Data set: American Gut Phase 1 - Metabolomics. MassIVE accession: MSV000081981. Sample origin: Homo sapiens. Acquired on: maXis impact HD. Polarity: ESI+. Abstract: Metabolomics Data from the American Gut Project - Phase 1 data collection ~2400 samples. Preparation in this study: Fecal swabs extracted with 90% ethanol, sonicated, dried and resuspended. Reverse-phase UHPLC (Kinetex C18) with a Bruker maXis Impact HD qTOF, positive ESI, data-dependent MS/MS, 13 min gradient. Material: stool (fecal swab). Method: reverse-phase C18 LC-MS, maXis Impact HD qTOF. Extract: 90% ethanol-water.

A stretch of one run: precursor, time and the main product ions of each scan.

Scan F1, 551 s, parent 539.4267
| 87.043 | 10 |
| 143.143 | 5 |
| 198.908 | 6 |
| 199.907 | 6 |
| 203.125 | 5 |
| 226.051 | 5 |
| 257.208 | 6 |
| 266.293 | 8 |
| 282.278 | 26 |
| 283.280 | 9 |
| 536.602 | 6 |
| 537.263 | 9 |
| 537.537 | 17 |
| 539.429 | 100 |

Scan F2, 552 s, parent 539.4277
| 175.140 | 7 |
| 198.911 | 8 |
| 281.292 | 9 |
| 282.280 | 39 |
| 283.281 | 11 |
| 299.302 | 15 |
| 439.131 | 7 |
| 460.395 | 6 |
| 521.480 | 7 |
| 536.607 | 9 |
| 537.251 | 9 |
| 537.545 | 20 |
| 537.607 | 6 |
| 539.429 | 100 |

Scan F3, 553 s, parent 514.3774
| 84.046 | 13 |
| 98.984 | 100 |
| 137.101 | 7 |
| 186.121 | 9 |
| 193.084 | 9 |
| 267.172 | 28 |
| 284.275 | 7 |
| 291.200 | 7 |
| 345.155 | 7 |
| 431.351 | 18 |
| 435.361 | 22 |
| 512.252 | 8 |
| 512.370 | 9 |
| 512.521 | 14 |

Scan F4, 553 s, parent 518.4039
| 83.088 | 5 |
| 84.045 | 100 |
| 85.047 | 5 |
| 87.053 | 5 |
| 98.984 | 48 |
| 116.995 | 4 |
| 223.010 | 6 |
| 267.173 | 8 |
| 338.804 | 5 |
| 435.364 | 12 |
| 479.326 | 6 |
| 515.302 | 8 |
| 515.359 | 27 |
| 516.359 | 23 |

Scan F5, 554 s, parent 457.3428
| 188.035 | 5 |
| 189.075 | 4 |
| 199.154 | 4 |
| 205.101 | 4 |
| 207.195 | 6 |
| 289.159 | 4 |
| 291.216 | 4 |
| 323.818 | 6 |
| 371.230 | 5 |
| 377.333 | 4 |
| 389.242 | 4 |
| 455.345 | 6 |
| 455.389 | 5 |
| 457.339 | 100 |

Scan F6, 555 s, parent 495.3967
| 87.047 | 2 |
| 98.984 | 100 |
| 116.994 | 2 |
| 185.083 | 2 |
| 267.172 | 18 |
| 268.175 | 4 |
| 435.355 | 24 |
| 436.356 | 4 |
| 449.353 | 2 |
| 456.230 | 2 |
| 457.338 | 5 |
| 458.340 | 2 |
| 492.949 | 2 |
| 493.222 | 3 |

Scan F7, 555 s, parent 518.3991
| 84.045 | 95 |
| 98.984 | 100 |
| 116.994 | 6 |
| 137.020 | 7 |
| 185.069 | 7 |
| 221.243 | 9 |
| 250.249 | 6 |
| 267.170 | 11 |
| 268.167 | 6 |
| 300.062 | 9 |
| 435.363 | 30 |
| 479.321 | 21 |
| 515.355 | 34 |
| 516.364 | 41 |

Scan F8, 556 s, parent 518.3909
| 84.045 | 100 |
| 97.102 | 4 |
| 98.985 | 74 |
| 116.998 | 7 |
| 178.962 | 3 |
| 182.872 | 4 |
| 267.176 | 4 |
| 268.172 | 6 |
| 435.358 | 9 |
| 436.356 | 4 |
| 515.347 | 21 |
| 516.292 | 4 |
| 516.362 | 13 |
| 516.504 | 4 |

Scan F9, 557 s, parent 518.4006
| 84.015 | 4 |
| 84.044 | 100 |
| 97.101 | 4 |
| 98.984 | 63 |
| 181.947 | 4 |
| 190.903 | 4 |
| 191.036 | 4 |
| 267.173 | 15 |
| 268.179 | 8 |
| 435.348 | 20 |
| 436.367 | 7 |
| 479.326 | 7 |
| 515.355 | 23 |
| 516.357 | 19 |

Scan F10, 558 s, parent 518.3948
| 81.028 | 4 |
| 84.044 | 100 |
| 98.983 | 48 |
| 163.108 | 5 |
| 175.132 | 4 |
| 267.170 | 14 |
| 365.169 | 4 |
| 401.944 | 4 |
| 435.355 | 12 |
| 435.381 | 9 |
| 479.314 | 4 |
| 515.353 | 22 |
| 516.309 | 5 |
| 516.364 | 8 |

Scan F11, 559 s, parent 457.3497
| 117.094 | 66 |
| 147.026 | 68 |
| 155.177 | 84 |
| 187.036 | 71 |
| 187.059 | 66 |
| 190.901 | 76 |
| 210.153 | 100 |
| 219.175 | 66 |
| 241.113 | 87 |
| 289.116 | 74 |
| 289.161 | 66 |
| 412.255 | 53 |
| 438.132 | 50 |
| 454.391 | 58 |

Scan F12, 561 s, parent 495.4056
| 98.984 | 100 |
| 116.994 | 4 |
| 157.122 | 2 |
| 253.220 | 3 |
| 257.255 | 2 |
| 267.169 | 19 |
| 299.276 | 2 |
| 397.069 | 3 |
| 435.360 | 22 |
| 436.363 | 8 |
| 437.377 | 3 |
| 457.317 | 2 |
| 457.359 | 4 |
| 493.228 | 3 |

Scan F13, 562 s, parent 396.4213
| 151.072 | 5 |
| 155.067 | 3 |
| 172.165 | 4 |
| 195.119 | 5 |
| 271.123 | 7 |
| 281.328 | 4 |
| 299.165 | 5 |
| 335.273 | 4 |
| 340.118 | 4 |
| 377.332 | 5 |
| 379.345 | 3 |
| 393.201 | 5 |
| 394.213 | 8 |
| 396.416 | 100 |

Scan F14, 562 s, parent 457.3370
| 121.013 | 3 |
| 150.105 | 3 |
| 175.050 | 3 |
| 179.183 | 2 |
| 243.085 | 3 |
| 284.134 | 5 |
| 289.148 | 5 |
| 298.260 | 3 |
| 300.956 | 3 |
| 399.313 | 2 |
| 414.829 | 2 |
| 455.296 | 2 |
| 455.340 | 6 |
| 457.343 | 100 |

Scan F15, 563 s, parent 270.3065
| 94.063 | 96 |
| 228.149 | 100 |
| 253.104 | 86 |

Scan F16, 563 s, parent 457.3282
| 101.058 | 74 |
| 131.051 | 61 |
| 133.071 | 82 |
| 137.007 | 74 |
| 151.142 | 50 |
| 154.816 | 87 |
| 155.016 | 55 |
| 177.107 | 63 |
| 391.301 | 84 |
| 427.309 | 53 |
| 454.519 | 58 |
| 454.812 | 61 |
| 455.258 | 82 |
| 455.332 | 100 |

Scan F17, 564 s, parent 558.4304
| 87.042 | 7 |
| 98.984 | 12 |
| 116.085 | 7 |
| 124.086 | 100 |
| 125.090 | 14 |
| 205.157 | 5 |
| 286.164 | 6 |
| 312.303 | 8 |
| 356.212 | 5 |
| 435.365 | 7 |
| 515.320 | 21 |
| 539.420 | 5 |
| 556.431 | 6 |
| 556.507 | 9 |

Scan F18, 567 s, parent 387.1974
| 165.166 | 6 |
| 171.121 | 8 |
| 177.111 | 9 |
| 188.074 | 8 |
| 210.241 | 7 |
| 223.059 | 7 |
| 257.239 | 9 |
| 289.179 | 6 |
| 299.057 | 6 |
| 304.310 | 7 |
| 341.181 | 8 |
| 385.251 | 21 |
| 385.297 | 6 |
| 387.202 | 100 |

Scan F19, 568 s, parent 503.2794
| 95.087 | 8 |
| 107.084 | 7 |
| 117.090 | 9 |
| 161.084 | 5 |
| 164.897 | 7 |
| 189.166 | 7 |
| 202.163 | 7 |
| 325.166 | 6 |
| 379.252 | 6 |
| 457.275 | 20 |
| 501.296 | 9 |
| 501.343 | 18 |
| 501.381 | 17 |
| 503.286 | 100 |

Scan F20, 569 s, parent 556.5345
| 87.046 | 16 |
| 117.089 | 14 |
| 124.085 | 90 |
| 252.273 | 39 |
| 253.270 | 16 |
| 264.268 | 72 |
| 282.276 | 19 |
| 300.293 | 15 |
| 355.193 | 15 |
| 536.503 | 35 |
| 538.527 | 26 |
| 554.367 | 21 |
| 554.434 | 24 |
| 556.530 | 100 |

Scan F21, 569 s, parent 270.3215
| 85.099 | 100 |
| 95.086 | 38 |
| 98.105 | 51 |
| 99.106 | 36 |
| 149.095 | 71 |
| 226.255 | 44 |
| 254.246 | 49 |

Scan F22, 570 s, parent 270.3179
| 85.101 | 6 |
| 156.010 | 5 |
| 179.111 | 6 |
| 185.127 | 5 |
| 190.113 | 6 |
| 197.977 | 8 |
| 223.151 | 6 |
| 270.314 | 100 |

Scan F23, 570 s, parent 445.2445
| 88.047 | 5 |
| 98.986 | 6 |
| 107.961 | 5 |
| 133.081 | 8 |
| 169.051 | 4 |
| 173.076 | 5 |
| 215.988 | 4 |
| 391.143 | 4 |
| 399.228 | 6 |
| 443.177 | 13 |
| 443.232 | 5 |
| 443.297 | 17 |
| 443.337 | 51 |
| 445.243 | 100 |

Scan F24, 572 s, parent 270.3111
| 98.101 | 93 |
| 107.088 | 86 |
| 108.086 | 90 |
| 195.124 | 55 |
| 217.170 | 76 |
| 227.255 | 83 |
| 253.170 | 100 |
| 254.244 | 93 |
| 268.257 | 97 |

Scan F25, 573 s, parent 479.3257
| 87.043 | 3 |
| 98.984 | 100 |
| 100.990 | 2 |
| 116.993 | 2 |
| 124.938 | 3 |
| 228.231 | 3 |
| 267.171 | 11 |
| 311.137 | 2 |
| 339.289 | 3 |
| 435.361 | 11 |
| 436.364 | 14 |
| 438.414 | 2 |
| 465.381 | 2 |
| 479.325 | 33 |

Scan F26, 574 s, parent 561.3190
| 124.086 | 38 |
| 191.891 | 6 |
| 241.102 | 6 |
| 282.282 | 38 |
| 310.301 | 8 |
| 311.269 | 6 |
| 327.343 | 9 |
| 340.789 | 6 |
| 515.317 | 8 |
| 559.333 | 11 |
| 559.385 | 67 |
| 559.526 | 9 |
| 559.551 | 7 |
| 561.324 | 100 |

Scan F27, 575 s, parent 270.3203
| 211.133 | 100 |
| 227.252 | 95 |
| 268.260 | 86 |

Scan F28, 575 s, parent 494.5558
| 98.984 | 100 |
| 103.042 | 3 |
| 187.036 | 4 |
| 195.115 | 5 |
| 267.172 | 25 |
| 278.216 | 3 |
| 308.203 | 5 |
| 377.393 | 5 |
| 435.364 | 11 |
| 436.366 | 7 |
| 448.238 | 4 |
| 454.334 | 8 |
| 457.331 | 9 |
| 476.479 | 4 |

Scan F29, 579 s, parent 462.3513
| 98.984 | 100 |
| 135.077 | 7 |
| 149.017 | 6 |
| 165.163 | 9 |
| 209.118 | 7 |
| 213.164 | 9 |
| 235.181 | 9 |
| 249.138 | 11 |
| 281.138 | 6 |
| 295.204 | 11 |
| 297.081 | 10 |
| 377.186 | 7 |
| 453.956 | 7 |
| 462.354 | 67 |

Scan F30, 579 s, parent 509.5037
| 121.100 | 7 |
| 136.121 | 10 |
| 200.889 | 6 |
| 243.242 | 7 |
| 253.262 | 14 |
| 254.249 | 74 |
| 255.252 | 28 |
| 256.243 | 7 |
| 282.280 | 100 |
| 283.278 | 12 |
| 465.396 | 8 |
| 486.284 | 7 |
| 507.323 | 19 |
| 509.507 | 93 |

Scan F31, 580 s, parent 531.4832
| 84.042 | 5 |
| 98.987 | 6 |
| 101.070 | 7 |
| 180.919 | 5 |
| 216.925 | 10 |
| 283.259 | 5 |
| 290.073 | 4 |
| 306.197 | 7 |
| 316.153 | 4 |
| 430.318 | 7 |
| 461.250 | 8 |
| 477.317 | 7 |
| 527.680 | 6 |
| 531.490 | 100 |

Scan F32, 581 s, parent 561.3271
| 117.087 | 10 |
| 124.088 | 8 |
| 126.041 | 8 |
| 189.165 | 7 |
| 233.166 | 7 |
| 282.289 | 10 |
| 310.311 | 7 |
| 457.283 | 11 |
| 468.444 | 7 |
| 515.314 | 22 |
| 559.310 | 7 |
| 559.376 | 87 |
| 559.518 | 29 |
| 561.322 | 100 |

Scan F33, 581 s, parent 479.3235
| 87.041 | 5 |
| 98.984 | 76 |
| 124.938 | 13 |
| 133.085 | 9 |
| 267.170 | 24 |
| 309.136 | 9 |
| 311.137 | 14 |
| 354.884 | 5 |
| 359.215 | 5 |
| 361.169 | 6 |
| 435.369 | 9 |
| 463.399 | 5 |
| 476.402 | 10 |
| 479.327 | 100 |

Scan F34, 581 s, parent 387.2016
| 140.080 | 6 |
| 184.086 | 6 |
| 296.331 | 6 |
| 319.296 | 6 |
| 341.191 | 9 |
| 342.199 | 4 |
| 371.223 | 6 |
| 374.995 | 5 |
| 376.247 | 4 |
| 385.225 | 6 |
| 385.262 | 33 |
| 387.200 | 100 |

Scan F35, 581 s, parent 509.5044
| 98.982 | 11 |
| 226.216 | 13 |
| 243.243 | 5 |
| 253.267 | 9 |
| 254.249 | 39 |
| 271.272 | 13 |
| 272.274 | 6 |
| 281.289 | 10 |
| 282.279 | 70 |
| 283.284 | 15 |
| 299.303 | 16 |
| 300.311 | 8 |
| 507.341 | 6 |
| 509.508 | 100 |

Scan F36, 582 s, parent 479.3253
| 87.040 | 4 |
| 98.984 | 100 |
| 100.992 | 5 |
| 124.936 | 6 |
| 132.992 | 5 |
| 133.084 | 4 |
| 167.072 | 5 |
| 267.169 | 9 |
| 283.175 | 6 |
| 312.143 | 5 |
| 359.221 | 4 |
| 421.184 | 4 |
| 435.364 | 15 |
| 479.322 | 85 |

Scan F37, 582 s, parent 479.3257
| 98.984 | 100 |
| 100.987 | 5 |
| 124.938 | 7 |
| 167.070 | 6 |
| 179.104 | 4 |
| 267.177 | 7 |
| 268.187 | 5 |
| 271.264 | 4 |
| 432.353 | 6 |
| 433.358 | 4 |
| 435.360 | 9 |
| 436.353 | 6 |
| 462.430 | 3 |
| 479.325 | 100 |

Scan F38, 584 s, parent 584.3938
| 152.076 | 12 |
| 206.138 | 13 |
| 267.937 | 10 |
| 299.312 | 10 |
| 322.727 | 10 |
| 400.752 | 11 |
| 419.261 | 12 |
| 508.320 | 16 |
| 530.378 | 10 |
| 576.737 | 10 |
| 582.357 | 34 |
| 582.388 | 36 |
| 582.867 | 38 |
| 584.397 | 100 |

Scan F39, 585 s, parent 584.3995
| 81.031 | 18 |
| 101.092 | 10 |
| 157.119 | 15 |
| 235.164 | 10 |
| 363.191 | 11 |
| 537.532 | 11 |
| 544.434 | 11 |
| 549.475 | 12 |
| 559.392 | 13 |
| 566.230 | 11 |
| 581.276 | 15 |
| 582.369 | 46 |
| 582.875 | 38 |
| 584.400 | 100 |

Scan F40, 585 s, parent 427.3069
| 85.030 | 4 |
| 162.905 | 4 |
| 165.092 | 13 |
| 193.084 | 4 |
| 195.172 | 6 |
| 247.237 | 4 |
| 268.267 | 4 |
| 272.888 | 4 |
| 274.163 | 4 |
| 306.182 | 4 |
| 369.289 | 4 |
| 425.260 | 10 |
| 425.363 | 5 |
| 427.307 | 100 |

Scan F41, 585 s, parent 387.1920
| 80.945 | 5 |
| 89.000 | 8 |
| 98.983 | 6 |
| 140.068 | 7 |
| 141.016 | 5 |
| 166.935 | 6 |
| 168.029 | 7 |
| 202.986 | 6 |
| 296.344 | 8 |
| 304.229 | 6 |
| 341.192 | 14 |
| 371.223 | 6 |
| 385.263 | 23 |
| 387.196 | 100 |

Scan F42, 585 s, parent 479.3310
| 98.983 | 100 |
| 116.995 | 20 |
| 267.170 | 15 |
| 268.175 | 8 |
| 311.141 | 18 |
| 410.751 | 5 |
| 417.234 | 5 |
| 431.349 | 10 |
| 435.366 | 19 |
| 437.371 | 9 |
| 459.251 | 6 |
| 466.368 | 5 |
| 477.322 | 9 |
| 477.467 | 7 |

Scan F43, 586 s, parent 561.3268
| 124.086 | 10 |
| 146.117 | 8 |
| 204.151 | 8 |
| 241.106 | 9 |
| 282.281 | 7 |
| 310.310 | 10 |
| 457.292 | 7 |
| 515.317 | 14 |
| 516.311 | 9 |
| 558.429 | 10 |
| 559.380 | 100 |
| 559.519 | 23 |
| 559.649 | 8 |
| 561.325 | 97 |

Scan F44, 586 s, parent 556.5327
| 87.042 | 39 |
| 124.088 | 80 |
| 133.088 | 47 |
| 204.093 | 29 |
| 205.106 | 31 |
| 208.921 | 28 |
| 372.111 | 36 |
| 538.521 | 54 |
| 539.524 | 37 |
| 553.331 | 38 |
| 553.852 | 36 |
| 554.344 | 39 |
| 554.423 | 86 |
| 556.538 | 100 |

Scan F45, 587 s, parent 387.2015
| 136.127 | 5 |
| 169.065 | 3 |
| 176.027 | 3 |
| 219.829 | 4 |
| 231.123 | 4 |
| 248.134 | 3 |
| 255.121 | 4 |
| 341.168 | 4 |
| 344.977 | 4 |
| 369.199 | 4 |
| 385.186 | 5 |
| 385.262 | 16 |
| 385.307 | 4 |
| 387.199 | 100 |

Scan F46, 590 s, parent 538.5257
| 159.035 | 8 |
| 211.144 | 9 |
| 252.270 | 11 |
| 264.267 | 82 |
| 265.270 | 17 |
| 281.287 | 13 |
| 282.279 | 100 |
| 299.306 | 16 |
| 444.383 | 15 |
| 479.329 | 8 |
| 490.500 | 8 |
| 520.510 | 59 |
| 521.520 | 25 |
| 536.438 | 24 |

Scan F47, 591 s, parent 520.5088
| 84.045 | 65 |
| 85.046 | 19 |
| 98.985 | 38 |
| 122.099 | 16 |
| 190.908 | 14 |
| 264.269 | 80 |
| 271.315 | 16 |
| 479.322 | 100 |
| 480.235 | 14 |
| 480.322 | 54 |
| 517.331 | 50 |
| 518.278 | 16 |
| 518.351 | 23 |
| 520.516 | 75 |

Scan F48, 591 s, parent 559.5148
| 87.044 | 80 |
| 105.008 | 87 |
| 123.101 | 71 |
| 124.082 | 100 |
| 133.083 | 75 |
| 155.008 | 47 |
| 197.114 | 49 |
| 300.077 | 58 |
| 323.977 | 71 |
| 515.323 | 100 |
| 530.695 | 55 |
| 556.364 | 67 |
| 557.476 | 69 |
| 557.543 | 67 |

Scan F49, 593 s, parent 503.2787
| 96.991 | 5 |
| 98.990 | 5 |
| 121.102 | 6 |
| 159.118 | 5 |
| 222.108 | 5 |
| 236.235 | 4 |
| 264.271 | 10 |
| 265.270 | 6 |
| 401.227 | 4 |
| 457.278 | 13 |
| 500.934 | 5 |
| 501.344 | 9 |
| 501.369 | 10 |
| 503.281 | 100 |

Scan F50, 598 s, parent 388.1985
| 111.079 | 23 |
| 217.083 | 22 |
| 242.107 | 24 |
| 281.138 | 43 |
| 283.263 | 20 |
| 296.336 | 61 |
| 297.345 | 26 |
| 299.145 | 17 |
| 341.190 | 54 |
| 342.189 | 26 |
| 371.225 | 18 |
| 386.257 | 100 |
| 386.351 | 19 |

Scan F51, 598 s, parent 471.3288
| 90.977 | 4 |
| 98.984 | 5 |
| 118.087 | 7 |
| 203.129 | 6 |
| 285.813 | 5 |
| 301.102 | 5 |
| 329.169 | 7 |
| 336.923 | 4 |
| 406.142 | 4 |
| 468.283 | 4 |
| 468.389 | 7 |
| 469.328 | 5 |
| 469.392 | 6 |
| 471.331 | 100 |

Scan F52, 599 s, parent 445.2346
| 83.088 | 10 |
| 116.069 | 13 |
| 125.100 | 17 |
| 206.868 | 16 |
| 206.903 | 17 |
| 227.953 | 15 |
| 229.829 | 10 |
| 283.028 | 11 |
| 399.244 | 26 |
| 407.003 | 9 |
| 443.284 | 89 |
| 443.334 | 100 |

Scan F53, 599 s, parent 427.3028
| 80.951 | 5 |
| 90.976 | 10 |
| 101.096 | 5 |
| 123.117 | 4 |
| 151.075 | 5 |
| 174.136 | 5 |
| 381.030 | 5 |
| 409.230 | 4 |
| 424.457 | 6 |
| 425.221 | 8 |
| 425.467 | 8 |
| 427.304 | 100 |

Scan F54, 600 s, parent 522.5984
| 90.977 | 7 |
| 188.903 | 10 |
| 190.898 | 10 |
| 267.282 | 6 |
| 284.151 | 6 |
| 365.134 | 6 |
| 381.235 | 7 |
| 419.228 | 6 |
| 453.010 | 8 |
| 479.325 | 38 |
| 480.330 | 15 |
| 519.362 | 12 |
| 520.573 | 14 |
| 522.593 | 100 |

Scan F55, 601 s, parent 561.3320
| 147.003 | 5 |
| 209.116 | 5 |
| 253.274 | 5 |
| 282.273 | 5 |
| 310.313 | 5 |
| 457.274 | 6 |
| 515.312 | 8 |
| 558.366 | 6 |
| 558.455 | 5 |
| 559.318 | 5 |
| 559.380 | 57 |
| 559.449 | 6 |
| 559.524 | 16 |
| 561.324 | 100 |

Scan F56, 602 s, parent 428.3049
| 90.975 | 21 |
| 134.089 | 31 |
| 167.067 | 27 |
| 190.161 | 17 |
| 190.901 | 16 |
| 207.106 | 30 |
| 207.139 | 19 |
| 263.080 | 16 |
| 283.176 | 20 |
| 311.304 | 17 |
| 359.003 | 17 |
| 369.388 | 17 |
| 415.212 | 23 |
| 428.310 | 100 |

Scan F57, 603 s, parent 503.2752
| 103.038 | 39 |
| 140.977 | 37 |
| 153.053 | 40 |
| 176.132 | 44 |
| 179.115 | 37 |
| 200.014 | 52 |
| 372.896 | 58 |
| 433.006 | 44 |
| 457.285 | 84 |
| 459.270 | 39 |
| 462.122 | 47 |
| 500.518 | 44 |
| 501.327 | 100 |
| 501.383 | 55 |

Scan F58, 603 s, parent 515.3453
| 84.081 | 80 |
| 98.949 | 78 |
| 157.015 | 61 |
| 168.967 | 78 |
| 196.117 | 57 |
| 203.046 | 61 |
| 234.073 | 70 |
| 260.078 | 59 |
| 279.145 | 52 |
| 431.224 | 63 |
| 432.949 | 74 |
| 479.336 | 67 |
| 513.237 | 100 |
| 513.497 | 59 |

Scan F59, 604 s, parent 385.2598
| 80.948 | 21 |
| 123.117 | 21 |
| 192.086 | 21 |
| 263.202 | 15 |
| 338.339 | 21 |
| 339.353 | 32 |
| 341.195 | 39 |
| 354.232 | 31 |
| 383.164 | 16 |
| 383.203 | 24 |
| 383.227 | 19 |
| 383.281 | 100 |
| 383.351 | 22 |
| 383.443 | 17 |

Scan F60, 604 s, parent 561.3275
| 135.002 | 9 |
| 218.121 | 6 |
| 226.954 | 6 |
| 239.116 | 7 |
| 282.277 | 12 |
| 310.307 | 26 |
| 354.924 | 8 |
| 413.967 | 9 |
| 431.211 | 6 |
| 515.314 | 18 |
| 516.315 | 7 |
| 559.383 | 68 |
| 559.515 | 40 |
| 561.325 | 100 |
